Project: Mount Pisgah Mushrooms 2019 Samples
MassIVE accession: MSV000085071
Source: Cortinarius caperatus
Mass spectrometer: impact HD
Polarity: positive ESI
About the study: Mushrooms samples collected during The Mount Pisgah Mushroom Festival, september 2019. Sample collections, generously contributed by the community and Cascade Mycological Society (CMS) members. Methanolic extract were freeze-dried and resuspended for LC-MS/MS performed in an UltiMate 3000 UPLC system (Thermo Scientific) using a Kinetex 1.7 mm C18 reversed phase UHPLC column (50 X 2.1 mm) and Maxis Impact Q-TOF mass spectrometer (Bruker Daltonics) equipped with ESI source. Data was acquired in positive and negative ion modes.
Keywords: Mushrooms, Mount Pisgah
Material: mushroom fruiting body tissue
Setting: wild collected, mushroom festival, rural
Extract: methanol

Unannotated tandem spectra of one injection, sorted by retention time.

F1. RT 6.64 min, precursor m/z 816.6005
184.054/89.5
293.199/20.1
313.263/16.5
367.240/10.8
474.375/11.0
498.374/7.4
605.478/12.4
635.467/22.3
636.466/9.0
713.535/11.3
725.503/6.8
726.502/18.8
727.514/21.6
728.519/9.7
729.531/100.0
730.534/39.6
731.539/17.5
757.527/9.7
759.461/12.5
764.570/39.2
765.574/20.5
782.578/7.5
790.590/6.5
798.592/9.3
813.577/16.0
814.581/24.0
814.634/21.1
816.601/58.4

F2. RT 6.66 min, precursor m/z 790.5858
184.054/29.7
236.134/13.0
482.379/3.1
498.376/15.3
499.380/3.6
500.392/18.3
501.393/4.1
510.341/3.7
512.356/7.1
528.350/7.2
687.517/6.8
688.522/3.2
703.515/55.0
704.518/23.9
705.520/4.8
731.509/5.0
758.596/10.6
759.599/3.7
772.577/11.8
773.578/5.5
774.591/16.0
775.595/6.2
776.608/28.3
777.610/9.9
778.618/3.3
787.587/8.4
788.580/7.2
790.586/100.0

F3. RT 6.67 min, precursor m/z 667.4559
144.079/1.4
236.135/11.1
261.207/1.1
277.205/2.5
279.216/1.1
317.199/17.1
318.203/3.5
319.213/1.8
333.195/1.7
335.247/1.6
337.265/2.0
339.279/1.6
351.242/1.7
353.259/1.3
373.228/12.2
374.230/2.6
375.241/1.2
410.247/3.5
428.259/13.6
429.262/3.0
456.365/4.2
474.376/27.1
475.379/7.8
476.382/1.3
613.481/2.3
664.486/10.8
665.482/5.9
667.456/100.0

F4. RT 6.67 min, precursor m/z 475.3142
81.042/2.1
161.112/3.3
236.136/6.4
321.172/100.0
322.177/21.6
323.177/2.7
339.183/44.5
340.186/10.0
473.379/2.0

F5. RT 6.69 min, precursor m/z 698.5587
147.095/3.9
194.084/4.0
227.112/5.6
229.128/8.3
244.213/16.2
245.214/3.7
247.227/3.9
259.229/16.4
276.256/100.0
277.259/18.6
294.268/10.9
310.263/4.6
337.265/16.2
338.267/4.1
340.276/17.6
341.279/5.2
367.238/3.9
491.370/9.0
492.371/3.8
502.459/27.3
503.463/8.2
504.473/7.4
520.470/16.6
521.473/5.7
531.402/25.8
532.407/9.8
599.504/7.3
682.526/8.9

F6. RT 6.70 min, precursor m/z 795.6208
184.054/100.0
207.981/9.5
236.134/16.4
474.376/8.2
482.381/6.5
494.345/8.4
498.377/6.1
500.392/41.1
501.395/11.2
502.406/9.5
512.356/16.0
654.495/14.3
655.500/7.3
668.511/5.3
758.596/29.5
759.600/15.0
760.611/24.0
761.615/10.4
768.604/5.8
774.591/10.0
775.594/5.3
776.607/83.5
777.610/37.8
778.621/39.5
779.624/15.9
792.599/29.1
793.603/14.2
795.620/31.5

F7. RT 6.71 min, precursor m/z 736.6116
144.079/2.1
162.091/0.9
194.084/0.8
236.134/12.9
237.138/1.5
364.277/0.8
446.343/0.9
454.312/0.8
456.364/5.6
457.368/1.6
474.375/37.9
475.379/10.6
476.382/2.1
480.365/4.1
481.369/1.5
498.376/14.9
499.380/4.3
500.386/1.1
599.502/1.0
716.548/1.1
722.559/1.0
736.611/100.0

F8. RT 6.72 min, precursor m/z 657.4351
109.075/0.6
123.093/0.6
137.034/0.9
227.112/0.7
229.126/0.7
236.134/1.0
249.134/1.7
250.139/1.3
275.186/0.6
277.205/1.0
299.247/0.7
313.264/3.3
321.158/16.8
322.160/2.5
337.266/1.3
338.268/0.9
339.267/0.9
349.187/0.6
351.243/0.8
377.185/3.9
378.189/0.7
453.348/0.7
493.384/1.2
587.421/1.6
600.487/1.0
654.490/2.2
655.494/1.8
657.435/100.0

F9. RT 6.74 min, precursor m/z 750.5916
236.134/8.2
454.348/3.2
463.278/2.5
472.360/20.6
473.364/6.2
478.349/2.9
486.375/3.0
496.360/12.5
497.364/3.7
498.373/3.0
611.467/2.2
732.580/100.0
733.583/52.1
734.586/13.4
735.588/2.2
736.576/2.2
748.609/11.4

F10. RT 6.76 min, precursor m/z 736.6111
144.079/1.6
162.092/0.8
236.134/10.2
237.137/1.1
456.364/4.7
457.367/1.3
474.375/33.6
475.378/9.6
476.381/1.7
480.365/3.9
481.367/1.2
498.376/13.1
499.379/4.4
500.384/0.9
736.611/100.0

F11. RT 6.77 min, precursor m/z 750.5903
236.134/8.5
454.348/3.4
460.358/3.5
463.276/2.6
472.359/23.5
473.362/6.8
474.371/2.0
478.349/2.9
486.376/2.9
496.360/11.0
497.364/3.2
498.373/3.1
730.563/4.6
731.569/2.3
732.579/100.0
733.583/51.1
734.585/12.9
735.588/2.3
736.577/4.7
748.609/13.3
750.599/3.2

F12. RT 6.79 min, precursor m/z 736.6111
144.079/1.7
162.092/0.8
236.134/9.8
237.137/1.2
456.364/4.7
457.367/1.5
474.375/33.7
475.379/10.1
476.381/1.8
480.364/3.8
481.369/1.2
498.376/13.4
499.379/4.2
500.384/0.8
736.611/100.0

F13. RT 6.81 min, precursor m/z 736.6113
144.079/1.8
162.091/0.9
236.134/11.9
237.137/1.4
456.365/5.3
457.368/1.7
474.376/37.2
475.379/10.6
476.381/1.8
480.365/4.4
481.369/1.3
498.376/14.4
499.379/4.5
500.385/1.0
736.612/100.0

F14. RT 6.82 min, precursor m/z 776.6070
236.134/5.4
478.349/2.9
480.364/2.9
496.360/20.5
497.364/6.1
498.375/12.4
499.379/3.8
758.596/100.0
759.600/53.8
760.603/14.0
761.607/2.4

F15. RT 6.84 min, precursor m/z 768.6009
144.079/2.8
236.134/15.2
261.207/8.0
313.263/13.6
335.248/10.1
390.242/2.6
456.364/7.5
474.375/49.0
475.378/14.0
510.341/5.0
512.357/5.6
528.352/7.9
573.486/3.0
628.479/19.2
629.482/8.1
661.504/7.0
662.508/2.7
668.511/3.9
732.580/9.4
733.583/4.6
748.575/16.4
749.579/7.8
750.591/31.8
751.595/16.0
752.599/4.7
765.647/7.7
766.586/100.0
768.599/43.1

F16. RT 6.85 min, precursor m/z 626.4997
144.079/3.0
162.091/2.0
236.134/30.0
237.137/3.3
275.186/1.8
313.262/2.3
344.233/9.6
345.237/1.8
362.245/29.7
363.250/6.1
364.254/1.2
435.430/1.9
474.373/1.2
482.381/8.0
483.389/2.2
500.391/45.8
501.395/14.8
502.398/3.0
623.031/5.1
623.457/1.0
623.554/4.8
624.036/1.6
624.482/6.6
624.561/1.5
626.500/100.0

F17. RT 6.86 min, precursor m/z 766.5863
144.079/1.9
236.134/10.1
261.208/2.3
313.263/3.8
335.249/2.5
456.365/5.2
457.368/1.5
474.375/30.2
475.379/8.6
498.375/1.8
502.407/3.5
510.340/4.7
511.345/1.5
512.355/1.6
528.351/7.6
529.354/2.4
628.478/8.1
629.483/2.8
661.505/6.8
662.510/3.2
732.580/1.9
748.575/16.9
749.578/8.3
750.590/11.2
751.594/4.3
763.630/4.4
764.643/12.6
766.586/100.0

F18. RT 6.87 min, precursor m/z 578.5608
156.117/6.0
213.179/1.4
230.207/2.2
406.398/67.3
407.402/21.0
408.406/3.0
477.474/2.6
560.552/2.2
561.538/3.2
578.561/100.0

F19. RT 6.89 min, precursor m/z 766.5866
144.079/1.8
236.134/9.6
261.208/1.3
313.264/2.4
335.249/1.6
456.365/4.5
457.368/1.4
474.376/30.3
475.379/8.4
476.382/1.4
498.376/1.5
502.408/2.8
510.341/5.1
511.344/1.5
528.352/8.3
529.355/2.7
628.479/7.0
629.482/2.7
661.506/7.1
662.509/3.4
745.583/2.1
748.575/17.5
749.579/8.8
750.588/7.0
751.593/2.5
763.630/3.3
764.643/10.1
766.586/100.0

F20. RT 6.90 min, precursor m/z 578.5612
142.100/1.7
156.116/6.2
213.180/1.7
230.208/1.9
406.398/68.8
407.402/22.4
408.405/2.7
477.475/2.5
560.549/1.9
561.537/3.0
578.561/100.0

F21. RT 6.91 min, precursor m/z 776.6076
236.134/6.7
478.349/3.4
480.365/4.0
496.361/15.6
497.364/4.9
498.376/22.7
499.380/6.9
758.597/100.0
759.600/51.7
760.604/13.5
761.607/2.4

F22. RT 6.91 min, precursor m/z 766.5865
144.079/2.1
236.134/11.0
237.138/1.4
456.363/5.7
457.370/1.5
474.376/33.3
475.379/9.7
476.381/1.6
498.376/2.0
502.407/4.1
503.412/1.4
510.340/5.7
511.344/1.8
512.354/1.4
528.351/8.9
529.355/3.2
628.479/7.2
629.482/2.8
661.506/7.3
662.510/3.0
745.583/3.7
748.576/18.2
749.578/9.4
750.589/9.1
751.594/3.7
763.629/4.7
764.643/14.2
766.586/100.0

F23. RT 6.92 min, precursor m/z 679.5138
227.112/0.6
229.124/0.6
313.263/2.4
314.265/1.4
367.237/11.5
368.243/2.5
423.266/9.3
424.270/2.3
469.374/0.6
508.404/0.9
509.407/1.9
523.359/2.2
524.361/0.6
579.415/0.7
676.507/0.8
677.491/1.8
679.513/100.0

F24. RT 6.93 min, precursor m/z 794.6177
184.055/9.7
236.134/13.4
474.376/3.8
482.381/5.5
498.376/4.1
500.391/32.0
501.395/10.8
502.401/3.3
510.340/6.7
512.355/5.0
528.350/9.7
529.354/3.2
538.373/3.9
654.496/13.0
655.498/5.1
687.522/5.7
711.518/7.3
736.611/6.1
748.576/3.9
758.597/7.1
759.601/3.7
774.591/17.1
775.595/9.7
776.607/27.3
777.611/13.8
778.616/5.1
792.602/100.0
794.615/40.5

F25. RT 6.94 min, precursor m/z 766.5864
144.079/2.9
236.134/18.5
456.365/7.1
457.368/2.1
474.376/45.8
475.379/11.9
498.375/4.6
499.380/2.6
502.408/8.4
503.412/2.8
510.341/6.5
512.356/3.7
528.352/9.2
529.355/3.0
628.480/6.5
629.481/2.5
661.506/6.8
662.509/3.0
745.583/4.6
746.581/2.1
748.576/21.6
749.580/9.7
750.590/21.4
751.595/9.3
752.600/2.1
763.631/8.6
764.643/29.0
766.587/100.0

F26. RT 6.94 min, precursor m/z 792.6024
144.079/2.0
184.055/3.8
236.134/9.5
482.381/4.2
500.392/26.2
501.396/7.6
502.403/2.0
510.340/5.2
511.344/2.0
512.356/2.5
528.352/8.6
529.353/2.3
654.495/7.4
655.499/2.7
687.521/6.5
688.524/3.1
702.502/2.2
703.511/2.3
736.610/5.1
737.614/1.9
758.598/2.8
774.592/17.5
775.595/8.6
776.607/16.0
777.609/6.2
789.571/1.8
790.581/3.2
792.602/100.0

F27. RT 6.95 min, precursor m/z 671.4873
109.075/1.2
123.092/0.7
155.084/1.3
227.113/2.2
229.128/5.4
277.202/1.1
313.263/8.3
314.267/1.1
319.217/1.2
333.194/0.7
335.211/14.3
336.214/3.0
337.265/2.7
338.269/0.6
339.277/0.7
351.243/0.7
391.238/6.3
392.241/1.1
393.253/0.7
467.369/7.1
468.373/1.4
531.366/1.1
532.401/0.6
533.409/0.9
557.382/0.8
571.396/0.7
669.472/2.1
671.487/100.0

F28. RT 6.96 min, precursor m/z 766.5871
144.080/2.6
236.135/14.5
456.365/6.1
457.370/1.8
474.376/39.6
475.379/10.3
476.382/2.0
498.376/3.1
502.408/5.6
503.412/1.9
510.341/5.9
511.344/1.8
512.355/3.0
528.352/8.4
529.356/2.7
628.480/1.7
661.506/6.1
662.509/3.0
666.495/3.8
667.497/1.8
745.584/2.4
748.576/22.9
749.579/11.5
750.590/18.9
751.595/8.1
763.632/5.8
764.643/19.5
766.586/100.0

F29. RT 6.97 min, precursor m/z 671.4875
109.075/0.9
227.112/0.9
229.128/2.6
313.263/4.1
314.266/0.6
319.216/2.3
320.222/0.6
333.193/1.1
335.210/13.5
336.214/2.5
337.225/0.6
337.264/3.4
338.269/0.9
339.274/0.6
389.223/0.5
391.239/5.1
392.241/1.2
393.255/1.4
411.268/0.9
467.367/2.0
531.365/1.4
532.365/0.6
533.405/0.6
557.381/0.9
571.395/0.8
655.491/0.8
669.472/8.5
671.487/100.0

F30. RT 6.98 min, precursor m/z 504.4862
85.047/1.8
99.064/5.3
156.128/0.9
406.398/12.0
407.400/4.0
420.415/2.1
421.417/0.8
504.485/100.0

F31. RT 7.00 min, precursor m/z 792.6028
184.055/4.9
236.134/10.2
474.378/3.0
482.382/5.0
500.391/28.3
501.395/8.8
510.340/5.7
512.356/2.8
528.352/9.3
529.354/2.9
654.495/6.7
655.500/2.6
687.521/7.2
688.525/2.6
701.500/6.5
702.502/14.8
703.507/5.9
709.503/9.4
710.506/2.6
736.612/9.7
737.616/4.0
774.593/19.6
775.597/9.4
776.606/15.1
777.612/7.3
789.572/7.9
790.580/5.5
792.603/100.0

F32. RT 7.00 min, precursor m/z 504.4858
85.047/1.4
99.064/6.0
100.067/0.7
156.128/1.2
406.399/15.8
407.401/4.4
408.409/0.6
420.414/2.1
421.418/0.6
504.486/100.0

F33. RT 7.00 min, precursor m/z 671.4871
313.263/2.0
319.215/2.4
333.195/13.0
334.199/3.0
335.207/2.7
337.264/4.0
389.223/6.6
655.491/2.0
669.471/100.0
671.484/32.1

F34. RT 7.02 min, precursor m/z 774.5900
144.079/1.7
184.054/18.0
185.058/1.1
236.134/8.8
237.137/1.0
277.204/1.5
478.349/1.2
480.364/4.3
481.367/1.2
494.344/2.4
496.360/6.3
497.363/1.8
498.376/20.2
499.380/6.3
500.383/1.1
512.355/19.0
513.358/6.6
514.362/1.3
589.482/2.5
756.558/2.1
757.560/1.0
758.596/46.1
759.599/20.0
760.603/3.6
774.591/100.0

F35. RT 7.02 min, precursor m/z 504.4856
85.047/1.4
99.064/7.2
100.066/0.6
156.128/0.9
406.398/17.3
407.403/5.4
408.405/0.7
420.414/2.2
504.485/100.0

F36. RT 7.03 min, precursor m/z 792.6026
184.054/7.5
236.134/11.4
474.375/6.0
482.380/5.5
500.391/28.4
501.396/9.5
510.340/5.9
512.355/4.5
528.351/10.5
654.492/3.9
655.495/4.4
687.518/6.1
701.499/8.9
702.501/24.7
703.508/11.4
709.503/51.3
710.507/17.8
711.518/4.0
736.611/16.8
737.614/8.0
774.591/22.5
775.594/12.7
776.606/25.9
777.607/11.4
778.618/4.1
789.573/11.7
790.580/10.0
792.602/100.0

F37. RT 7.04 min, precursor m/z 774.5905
144.079/1.3
162.092/0.7
184.054/14.3
185.057/0.7
236.134/8.6
237.137/0.8
277.204/1.2
478.350/1.0
480.365/4.3
481.367/1.3
494.344/2.6
495.348/0.8
496.360/3.9
497.363/1.1
498.376/21.1
499.379/6.3
500.384/1.1
512.356/18.2
513.358/5.6
514.363/1.1
589.481/1.9
756.556/1.9
757.559/0.9
758.596/30.6
759.600/13.1
760.602/2.8
771.608/0.7
774.591/100.0

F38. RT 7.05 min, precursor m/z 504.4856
85.047/1.2
99.064/8.1
156.127/0.9
406.398/17.5
407.400/4.8
408.404/0.8
420.415/2.0
504.485/100.0

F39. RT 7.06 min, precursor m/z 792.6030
184.054/5.1
236.134/11.4
474.376/3.9
482.381/5.3
500.391/27.8
501.394/10.3
510.341/6.3
512.357/4.0
528.349/8.2
655.496/3.4
687.519/6.7
688.524/2.9
692.510/3.3
702.501/9.4
703.512/6.9
704.517/3.1
709.503/26.8
710.507/10.2
736.612/14.7
737.614/5.8
766.586/2.9
774.591/24.6
775.593/12.3
776.606/21.3
777.609/9.8
789.573/6.0
790.582/6.7
792.601/100.0

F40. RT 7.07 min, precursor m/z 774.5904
144.080/1.8
162.092/0.8
184.054/16.6
185.057/0.9
236.134/8.4
237.137/0.9
480.365/4.5
481.368/1.3
494.345/2.8
495.347/0.9
496.360/2.4
497.364/0.9
498.376/23.1
499.379/7.1
500.384/1.3
512.356/16.2
513.359/4.9
514.360/1.0
589.481/1.2
756.558/1.9
757.561/1.0
758.595/21.0
759.599/9.4
760.607/3.2
761.614/1.1
771.610/0.7
772.628/0.9
774.591/100.0

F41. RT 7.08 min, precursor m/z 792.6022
184.054/2.5
236.135/10.6
474.376/2.5
482.380/5.0
500.392/30.9
501.396/9.7
510.340/6.4
512.354/3.3
528.352/8.0
529.355/2.6
687.522/5.3
688.527/2.5
692.509/4.6
693.516/2.6
702.502/5.0
703.513/4.0
709.503/13.6
710.508/4.9
736.612/7.6
737.614/3.2
774.591/26.1
775.594/13.6
776.606/15.3
777.611/5.9
778.617/1.9
789.573/2.5
790.582/3.9
792.602/100.0

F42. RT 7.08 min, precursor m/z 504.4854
85.047/1.6
99.064/7.3
156.128/1.0
262.237/0.8
406.398/17.3
407.402/4.7
408.402/0.5
420.417/1.8
421.419/0.6
504.486/100.0

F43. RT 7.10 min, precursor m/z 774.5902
144.079/1.7
162.091/1.0
184.054/26.6
185.058/1.3
236.134/7.5
237.137/0.9
276.256/0.9
480.364/4.3
481.369/1.4
494.344/2.7
495.349/0.7
496.360/2.7
498.376/24.8
499.379/7.8
500.387/1.4
512.356/13.0
513.359/4.1
514.364/0.9
753.605/0.7
756.557/3.5
757.559/2.0
758.596/19.9
759.599/8.7
760.610/10.7
761.614/3.3
771.616/1.5
772.630/1.3
774.591/100.0

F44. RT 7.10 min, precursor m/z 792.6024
144.079/2.0
184.054/1.6
236.134/10.1
237.138/1.1
474.374/1.3
482.381/4.6
483.384/1.4
500.392/31.6
501.395/8.9
502.399/1.8
510.339/6.5
511.344/1.5
512.353/1.7
528.352/8.3
529.356/2.4
687.519/5.6
688.528/2.3
692.513/4.2
693.515/1.9
694.522/1.3
736.610/1.1
774.592/26.6
775.596/14.5
776.605/9.1
777.610/3.2
778.620/1.3
790.582/1.2
792.603/100.0

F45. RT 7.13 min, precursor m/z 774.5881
144.079/1.4
184.054/60.5
185.058/4.0
236.134/8.2
480.364/4.3
494.343/2.6
496.360/3.4
498.376/24.0
499.379/7.0
500.386/1.5
512.355/14.7
513.359/4.8
756.556/6.9
757.559/3.5
758.595/20.9
759.600/9.4
760.610/20.0
761.612/6.3
771.615/1.9
772.626/1.6
774.591/100.0

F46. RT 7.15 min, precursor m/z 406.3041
172.092/1.9
188.088/3.4
198.110/2.3
210.112/2.8
221.115/1.9
222.111/2.1
224.128/2.3
236.129/3.5
237.112/1.9
238.144/2.1
248.130/3.8
252.127/2.0
253.135/2.1
254.140/4.4
262.146/2.8
264.160/2.8
266.140/6.6
280.158/8.6
281.163/4.4
282.172/4.3
324.258/4.1
362.276/13.3
363.279/5.3
377.277/2.0
378.274/2.6
388.292/7.1
389.297/2.2
406.304/100.0

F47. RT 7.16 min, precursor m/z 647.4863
313.263/1.7
314.265/0.6
335.210/8.6
336.215/2.1
337.264/0.8
391.239/5.3
392.239/1.3
469.382/0.7
507.365/1.2
521.379/0.7
533.379/0.6
644.476/0.8
645.468/2.7
647.486/100.0

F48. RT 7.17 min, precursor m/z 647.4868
313.264/2.2
314.268/1.2
335.210/10.3
336.213/1.9
337.264/0.7
391.239/6.5
392.240/1.6
469.374/0.6
507.363/1.4
508.370/0.5
509.405/0.6
533.379/0.9
547.395/0.7
644.466/0.8
645.469/2.6
647.486/100.0

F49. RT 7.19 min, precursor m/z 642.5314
81.040/6.0
85.072/5.4
95.057/6.5
109.075/14.6
121.077/6.4
123.092/5.1
149.110/10.3
155.084/6.4
159.095/7.1
177.107/5.2
195.120/6.6
227.112/6.2
229.128/13.3
239.222/13.4
269.161/11.4
277.204/23.9
293.199/7.9
313.264/96.2
314.267/20.1
335.211/29.4
351.245/20.5
391.240/21.8
467.370/49.7
468.373/12.1
507.401/100.0
508.405/40.7
589.483/12.6
590.489/5.8

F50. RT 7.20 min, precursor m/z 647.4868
95.056/0.6
109.076/0.5
135.093/0.6
163.127/0.6
261.207/1.3
313.263/2.6
314.268/1.0
333.193/0.8
335.210/12.5
336.212/2.5
337.217/0.6
337.264/2.3
391.238/8.5
392.240/2.3
507.363/1.4
508.363/0.6
509.408/0.6
533.379/1.0
547.394/0.8
597.486/0.8
615.499/0.7
645.471/9.2
647.486/100.0

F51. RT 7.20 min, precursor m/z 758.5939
86.067/3.2
132.077/11.6
184.054/9.6
236.134/6.9
319.250/2.3
391.275/2.8
393.291/2.8
415.277/4.2
474.377/7.6
480.366/3.2
482.292/3.4
483.297/2.6
498.375/18.0
499.375/4.6
500.392/3.6
575.502/8.8
576.503/2.5
599.501/4.0
617.514/3.1
671.523/100.0
672.527/48.3
673.528/12.7
674.529/2.5
684.557/14.1
685.557/10.0
755.575/3.9
756.592/3.5
758.592/70.5
